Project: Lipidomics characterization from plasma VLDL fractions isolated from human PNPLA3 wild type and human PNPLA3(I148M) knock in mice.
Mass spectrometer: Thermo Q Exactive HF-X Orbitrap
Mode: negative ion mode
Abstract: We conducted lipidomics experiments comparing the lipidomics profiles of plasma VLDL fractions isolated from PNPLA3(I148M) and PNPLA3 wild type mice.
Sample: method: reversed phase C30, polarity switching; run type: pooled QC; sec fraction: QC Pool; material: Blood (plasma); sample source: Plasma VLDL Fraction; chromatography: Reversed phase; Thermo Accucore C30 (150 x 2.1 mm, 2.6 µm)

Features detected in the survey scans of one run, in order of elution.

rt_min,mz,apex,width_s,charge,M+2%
13.18,303.914,1.9e5,6,-,-
13.18,232.932,1.8e5,3,-,-
13.18,207.931,1.7e5,7,-,-
13.18,215.868,1.6e5,4,-,-
13.18,299.919,1.4e5,4,-,-
13.18,224.887,1.4e5,14,-,-
13.18,396.891,1.0e5,20,-,-
13.18,357.153,1.0e5,31,-,-
13.18,362.876,8.4e4,6,-,-
13.18,794.633,8.1e4,8,-,-
13.18,573.891,7.2e4,15,-,-
13.20,233.931,2.3e5,11,-,-
13.20,688.958,1.6e5,19,-,-
13.20,770.962,1.5e5,15,-,-
13.20,236.930,1.4e5,10,-,-
13.20,239.950,1.0e5,4,-,-
13.20,840.578,8.5e4,9,-,-
13.20,285.909,7.4e4,4,-,-
13.20,231.110,6.6e4,10,-,-
13.21,787.577,1.8e5,9,1,34
13.21,927.564,1.7e5,9,1,-
13.21,1001.568,1.5e5,14,-,-
13.21,880.617,1.3e5,12,-,-
13.21,456.898,1.1e5,13,-,-
13.21,995.551,1.0e5,10,-,-
13.21,844.948,8.3e4,18,-,-
13.21,243.103,8.1e4,7,-,-
13.21,341.108,7.4e4,10,-,-
13.21,948.605,7.4e4,11,-,-
13.21,219.098,7.2e4,9,-,-
13.21,534.867,6.5e4,9,-,-
13.22,506.897,2.9e5,12,-,-
13.22,538.861,2.5e5,21,-,-
13.22,737.583,2.2e5,7,-,-
13.22,814.600,1.6e5,13,-,-
13.22,466.945,1.4e5,11,-,-
13.22,506.873,1.2e5,19,-,-
13.22,480.961,1.1e5,17,-,-
13.22,216.118,9.8e4,21,-,-
13.22,490.859,8.9e4,15,-,-
13.22,798.029,8.5e4,6,-,-
13.22,797.204,8.2e4,6,-,-
13.22,494.852,8.1e4,11,-,-
13.22,294.179,7.2e4,7,-,-
13.22,202.918,6.5e4,12,-,-
13.22,384.114,6.2e4,6,-,-
13.24,536.864,1.9e5,13,-,-
13.24,500.907,1.8e5,11,-,-
13.24,568.892,1.6e5,77,-,-
13.24,556.871,1.4e5,11,-,-
13.24,793.631,1.3e5,11,-,-
13.24,508.894,1.1e5,14,-,-
13.24,690.955,1.1e5,19,-,-
13.24,574.820,1.0e5,4,-,-
13.24,472.911,9.5e4,10,-,-
13.24,504.877,9.3e4,11,-,-
13.24,572.822,9.1e4,20,-,-
13.24,584.841,8.2e4,13,-,-
13.24,297.048,7.7e4,7,-,-
13.24,795.593,7.6e4,9,-,-
13.24,566.892,7.5e4,6,-,-
13.24,548.883,7.0e4,11,-,-
13.24,496.851,6.2e4,5,-,-
13.25,953.539,2.4e5,7,1,-
13.25,484.955,2.4e5,11,-,-
13.25,482.958,2.2e5,14,-,-
13.25,550.880,2.0e5,19,-,-
13.25,797.692,1.8e5,10,-,-
13.25,934.585,1.6e5,14,-,-
13.25,542.855,1.1e5,8,-,-
13.25,209.154,1.1e5,18,-,-
13.25,486.952,1.1e5,15,-,-
13.25,455.411,1.0e5,30,-,-
13.25,470.913,8.2e4,8,-,-
13.25,1002.575,7.5e4,11,-,-
13.25,221.388,7.4e4,6,-,-
13.25,571.894,7.4e4,12,-,-
13.25,375.152,6.9e4,7,-,-
13.27,427.972,1.3e5,9,-,-
13.27,740.525,1.2e5,6,-,-
13.27,602.854,1.1e5,50,-,-
13.27,772.959,1.1e5,18,-,-
13.27,738.587,1.0e5,12,-,-
13.27,576.882,9.0e4,20,-,-
13.27,1021.526,6.5e4,4,-,-
13.27,710.652,6.5e4,9,-,-
13.28,287.069,1.2e5,63,-,-
13.28,507.208,1.1e5,12,-,-
13.28,467.448,8.3e4,26,-,-
13.28,397.369,7.5e4,18,-,-
13.28,600.920,7.2e4,15,-,-
13.28,530.935,7.1e4,7,-,-
13.28,329.158,6.9e4,16,-,-
13.30,586.903,2.7e5,19,-,-
13.30,344.091,9.9e4,16,-,-
13.30,522.910,9.3e4,28,-,-
13.30,460.892,7.8e4,17,-,-
13.30,245.989,7.2e4,12,-,-
13.31,574.885,2.0e5,57,-,-
13.31,443.151,1.6e5,19,-,-
13.31,853.581,1.5e5,12,-,-
13.31,457.167,1.1e5,15,-,-
13.31,790.563,1.0e5,7,-,-
13.31,331.113,7.1e4,18,-,-
13.31,897.570,6.3e4,4,-,-
13.33,618.868,2.6e5,53,-,-
13.33,836.583,1.5e5,12,1,-
13.33,248.830,1.1e5,25,-,-
13.33,862.599,1.1e5,12,-,-
13.33,590.898,7.4e4,52,-,-
13.36,212.911,6.7e4,5,-,-
13.37,224.889,1.3e5,59,-,-
13.37,896.565,1.1e5,10,-,-
13.37,249.120,9.1e4,18,-,-
13.40,854.592,2.7e5,13,1,-
13.42,225.025,2.5e5,7,-,-
13.42,248.938,2.2e5,3,-,-
13.42,811.571,1.0e5,11,-,-
13.42,211.046,8.2e4,7,-,-
13.42,359.084,7.2e4,4,-,-
13.42,209.067,6.9e4,4,-,-
13.43,297.047,2.4e5,5,-,-
13.43,1116.264,1.7e5,6,1,93
13.43,816.578,1.6e5,12,-,-
13.43,772.530,9.5e4,11,-,-
13.43,387.098,9.2e4,6,-,-
13.43,325.184,8.2e4,58,-,-
13.46,810.568,1.5e5,10,-,-
13.47,582.882,6.7e4,11,-,-
13.49,701.585,8.0e4,33,-,-
13.49,735.583,6.9e4,16,-,-
13.49,386.130,6.5e4,8,-,-
13.52,841.581,1.1e5,13,-,-
13.52,237.076,8.9e4,82,-,-
13.53,249.002,2.5e5,4,-,-
13.53,278.111,6.6e4,11,-,-
13.55,777.541,9.3e4,9,-,-
13.55,304.914,7.3e4,12,-,-
13.56,840.578,2.1e5,12,-,-
13.56,403.093,1.1e5,35,-,-
13.56,708.547,1.1e5,7,-,-
13.56,610.843,8.6e4,61,-,-
13.58,358.087,6.6e4,11,-,-
13.59,249.116,9.8e4,8,-,-
13.59,288.936,6.9e4,22,-,-
13.61,413.091,6.2e4,12,-,-
13.64,748.531,2.5e5,9,-,-
13.64,616.870,8.2e4,22,-,-
13.67,506.873,6.4e4,9,-,-
13.67,514.921,6.2e4,10,-,-
13.68,749.533,1.4e5,8,-,-
13.68,232.932,1.0e5,24,-,-
13.70,384.948,8.3e4,27,-,-
13.70,231.048,7.5e4,23,-,-
13.71,248.730,1.3e5,23,-,-
13.71,249.214,9.2e4,8,-,-
13.71,249.119,8.7e4,12,-,-
13.71,362.941,8.2e4,39,-,-
13.71,756.945,7.2e4,20,-,-
13.71,638.813,6.2e4,27,-,-
13.73,658.820,7.3e4,19,-,-
13.74,248.949,2.7e5,44,-,-
13.74,817.581,2.3e5,12,1,-
13.74,399.960,6.4e4,18,-,-
13.75,249.002,2.9e5,9,-,-
13.75,378.919,2.0e5,18,-,-
13.77,839.601,1.1e5,15,-,-
13.77,202.918,7.4e4,15,-,-
13.78,812.583,2.6e5,13,-,-
13.78,348.859,2.5e5,9,-,-
13.78,225.897,2.3e5,10,-,-
13.78,299.919,1.1e5,26,-,-
13.78,702.509,8.1e4,13,-,-
13.80,294.954,8.1e4,42,-,-
13.81,838.598,2.0e5,13,-,-
13.81,813.596,1.7e5,53,-,-
13.81,353.955,9.8e4,31,-,-
13.84,642.807,7.4e4,32,-,-
13.84,227.028,6.4e4,19,-,-
13.84,247.984,6.3e4,12,-,-
13.86,248.937,1.9e5,20,-,-
13.86,758.650,1.2e5,13,-,-
13.86,228.905,1.1e5,15,-,-
13.88,582.882,8.6e4,13,-,-
13.88,259.936,7.6e4,14,-,-
13.88,467.949,7.4e4,14,-,-
13.89,224.890,1.2e5,20,-,-
13.89,311.169,9.0e4,37,-,-
13.89,230.041,8.2e4,122,-,-
13.91,249.002,2.6e5,9,-,-
13.91,757.648,2.0e5,14,-,-
13.91,312.911,1.4e5,14,-,-
13.91,562.875,9.8e4,10,-,-
13.92,560.876,1.9e5,6,-,-
13.92,350.868,1.1e5,11,-,-
13.92,249.117,9.6e4,8,-,-
13.92,576.883,6.2e4,7,-,-
13.94,296.982,2.0e5,57,-,-
13.94,664.572,1.2e5,17,-,-
13.94,278.111,7.3e4,25,-,-
13.95,904.609,6.7e4,8,-,-
13.97,248.830,1.1e5,30,-,-
13.97,838.949,1.0e5,40,-,-
14.00,285.909,9.2e4,32,-,-
14.01,946.581,2.2e5,11,1,-
14.01,788.582,1.1e5,7,-,-
14.03,330.112,2.4e5,59,-,-
14.03,486.953,6.9e4,6,-,-
14.04,775.599,2.7e5,11,1,-
14.04,386.130,1.1e5,33,-,-
14.04,248.730,9.0e4,8,-,-
14.04,826.562,7.0e4,8,-,-
14.04,846.548,6.5e4,7,-,-
14.04,453.136,6.3e4,20,-,-
14.07,313.079,9.2e4,16,-,-
14.07,724.530,7.4e4,5,-,-
14.09,290.119,9.4e4,35,-,-
14.09,304.914,8.1e4,39,-,-
14.09,590.898,7.4e4,19,-,-
14.10,249.001,1.7e5,4,-,-
14.10,814.601,9.9e4,29,-,-
14.10,735.583,8.0e4,44,-,-
14.12,793.631,7.8e4,21,-,-
14.12,576.882,6.7e4,17,-,-
14.13,359.108,2.3e5,30,-,-
14.13,414.125,1.2e5,25,-,-
14.13,311.169,8.8e4,46,-,-
14.13,384.084,7.5e4,24,-,-
14.13,209.154,7.4e4,27,-,-
14.15,940.552,1.7e5,13,-,-
14.15,249.023,1.7e5,50,-,-
14.15,560.876,1.6e5,5,-,-
14.15,443.151,1.4e5,27,-,-
14.15,1008.540,1.2e5,11,-,-
14.15,413.091,1.0e5,27,-,-
14.15,249.116,9.7e4,32,-,-
14.15,358.899,9.1e4,12,-,-
14.15,280.090,8.8e4,19,-,-
14.15,292.090,6.9e4,25,-,-
14.15,1076.528,6.4e4,5,-,-
14.16,367.135,1.5e5,28,-,-
14.16,427.156,1.2e5,26,-,-
14.16,794.549,1.1e5,8,-,-
14.16,331.113,6.8e4,16,-,-
14.17,201.144,1.1e5,14,-,-
14.17,224.891,9.3e4,10,-,-
14.17,514.921,8.4e4,17,-,-
14.17,201.150,8.2e4,13,-,-
14.17,690.955,7.8e4,14,-,-
14.17,342.053,7.1e4,19,-,-
14.17,772.958,7.0e4,17,-,-
14.17,329.159,6.9e4,20,-,-
14.19,372.114,2.2e5,23,-,-
14.19,457.167,9.1e4,25,-,-
14.19,460.892,6.5e4,11,-,-
14.21,317.097,1.1e5,40,-,-
14.21,941.556,1.0e5,12,-,-
14.21,934.535,9.7e4,11,-,-
14.21,428.102,7.9e4,27,-,-
14.21,642.807,7.2e4,15,-,-
14.22,471.147,6.9e4,5,-,-
14.24,540.924,8.8e4,19,-,-
14.24,400.109,7.5e4,12,-,-
14.24,294.179,6.4e4,6,-,-
14.25,337.906,1.1e5,34,-,-
14.25,586.838,1.1e5,14,-,-
14.25,827.630,6.8e4,7,-,-
14.26,224.888,1.2e5,25,-,-
14.26,287.070,1.2e5,30,-,-
14.26,582.909,9.9e4,49,-,-
14.26,534.931,8.8e4,36,-,-
14.26,638.813,8.7e4,20,-,-
14.26,278.111,8.1e4,13,-,-
14.26,249.214,7.7e4,4,-,-
14.26,634.881,6.6e4,15,-,-
14.28,618.868,2.0e5,30,-,-
14.28,344.091,9.7e4,56,-,-
14.28,341.108,8.7e4,23,-,-
14.28,358.087,7.5e4,26,-,-
14.29,624.859,1.0e5,25,-,-
14.31,314.109,7.6e4,11,-,-
14.32,411.385,9.0e4,68,-,-
14.34,248.828,1.1e5,31,-,-
14.35,248.830,1.1e5,19,-,-
14.35,756.946,7.4e4,28,-,-
14.35,331.113,7.0e4,5,-,-
14.37,709.648,1.2e5,9,-,-
14.37,495.479,6.2e4,10,-,-
14.38,840.946,7.6e4,15,-,-
14.38,485.162,6.7e4,9,-,-
14.38,659.467,6.3e4,10,-,-
14.40,213.648,1.2e5,11,-,-
14.40,1058.555,9.1e4,11,-,-
14.40,844.564,8.9e4,10,1,-
14.40,357.153,8.6e4,14,-,-
14.40,218.078,8.1e4,53,-,-
14.40,358.899,8.1e4,24,-,-
14.40,855.547,7.3e4,7,-,-
14.40,984.552,6.4e4,5,-,-
14.40,399.150,6.4e4,10,-,-
14.41,550.880,1.6e5,29,-,-
14.41,458.895,8.8e4,53,-,-
14.41,937.605,8.3e4,8,-,-
14.41,213.654,7.8e4,6,-,-
14.41,216.118,7.4e4,49,-,-
14.41,573.891,6.2e4,10,-,-
14.42,538.861,2.0e5,29,-,-
14.42,468.942,1.7e5,34,-,-
14.42,554.874,1.3e5,26,-,-
14.42,770.961,1.2e5,28,-,-
14.42,887.567,1.2e5,6,-,-
14.42,456.898,8.9e4,8,-,-
14.42,508.894,7.8e4,40,-,-
14.42,556.871,6.3e4,28,-,-
14.44,241.056,2.7e5,7,-,-
14.44,1163.264,2.3e5,7,1,-
14.44,248.945,2.0e5,12,-,-
14.44,990.568,1.8e5,8,1,-
14.44,285.066,1.5e5,7,-,-
14.44,1191.282,1.3e5,6,1,-
14.44,492.856,8.6e4,34,-,-
14.44,486.952,7.0e4,20,-,-
14.44,245.989,6.7e4,28,-,-
14.45,297.047,2.7e5,5,-,-
14.45,225.025,2.1e5,7,-,-
14.45,484.955,1.7e5,21,-,-
14.45,466.945,9.7e4,64,-,-
14.45,359.084,9.4e4,4,-,-
14.45,506.872,8.8e4,33,-,-
14.45,460.892,8.5e4,9,-,-
14.45,219.098,8.2e4,73,-,-
14.47,1190.283,8.8e4,6,-,-
14.47,231.110,6.9e4,9,-,-
14.48,854.643,8.5e4,6,-,-
14.48,581.527,7.5e4,12,-,-
14.48,264.934,6.4e4,6,-,-
14.50,881.612,1.1e5,22,-,-
14.50,490.859,6.8e4,41,-,-
14.51,1044.858,1.1e5,6,-,-
14.53,1017.838,1.6e5,10,1,71
14.53,342.053,6.2e4,9,-,-
14.54,756.946,6.6e4,4,-,-
14.56,640.626,9.0e4,6,-,-
14.56,602.854,6.3e4,8,-,-
14.57,362.876,1.1e5,46,-,-
14.57,232.932,1.1e5,17,-,-
14.57,225.897,9.2e4,5,-,-
14.57,278.111,7.8e4,18,-,-
14.57,362.941,6.7e4,10,-,-
14.57,658.821,6.4e4,7,-,-
14.58,1075.885,9.3e4,7,-,-
14.58,280.090,8.5e4,66,-,-
14.58,230.097,7.2e4,16,-,-
14.58,576.882,7.2e4,18,-,-
14.60,248.940,2.9e5,5,-,-
14.60,425.400,1.2e5,44,-,-
14.60,209.154,8.9e4,40,-,-
14.60,690.956,8.7e4,29,-,-
14.60,527.467,8.3e4,13,-,-
14.61,688.958,1.5e5,17,-,-
14.61,331.113,8.4e4,20,-,-
14.61,540.924,8.3e4,11,-,-
14.61,239.903,6.7e4,9,-,-
14.61,341.108,6.6e4,7,-,-
14.63,966.568,2.0e5,10,1,-
14.63,540.858,1.4e5,20,-,-
14.63,224.890,1.3e5,31,-,-
14.63,300.082,1.1e5,46,-,-
14.63,385.134,8.9e4,17,-,-
14.63,396.891,8.7e4,93,-,-
14.63,522.910,8.3e4,32,-,-
14.64,359.108,2.2e5,27,-,-
14.64,770.572,1.1e5,13,-,-
14.64,820.565,1.0e5,11,-,-
14.64,427.156,9.3e4,25,-,-
14.64,301.115,8.1e4,9,-,-
14.64,207.899,7.4e4,10,-,-
14.66,343.124,2.3e5,25,-,-
14.66,207.648,1.3e5,12,-,-
14.66,1034.555,1.0e5,8,-,-
14.66,457.167,9.7e4,17,-,-
14.66,534.931,8.1e4,5,-,-
14.66,499.436,7.8e4,15,-,-
14.66,313.047,7.4e4,10,-,-
14.66,542.855,6.2e4,22,-,-
14.67,248.937,1.4e5,18,-,-
14.67,913.605,9.5e4,9,-,-
14.67,772.959,9.2e4,21,-,-
14.67,495.479,7.7e4,15,-,-
14.67,455.411,7.5e4,24,-,-
14.67,314.109,6.8e4,7,-,-
14.67,273.120,6.3e4,16,-,-
14.69,357.093,1.6e5,8,-,-
14.69,616.870,6.2e4,16,-,-
14.70,719.588,6.9e4,13,-,-
14.70,346.997,6.3e4,10,-,-
14.72,207.654,7.9e4,12,-,-
14.72,428.102,6.3e4,10,-,-
14.73,329.158,8.6e4,41,-,-
14.74,371.901,9.0e4,10,-,-
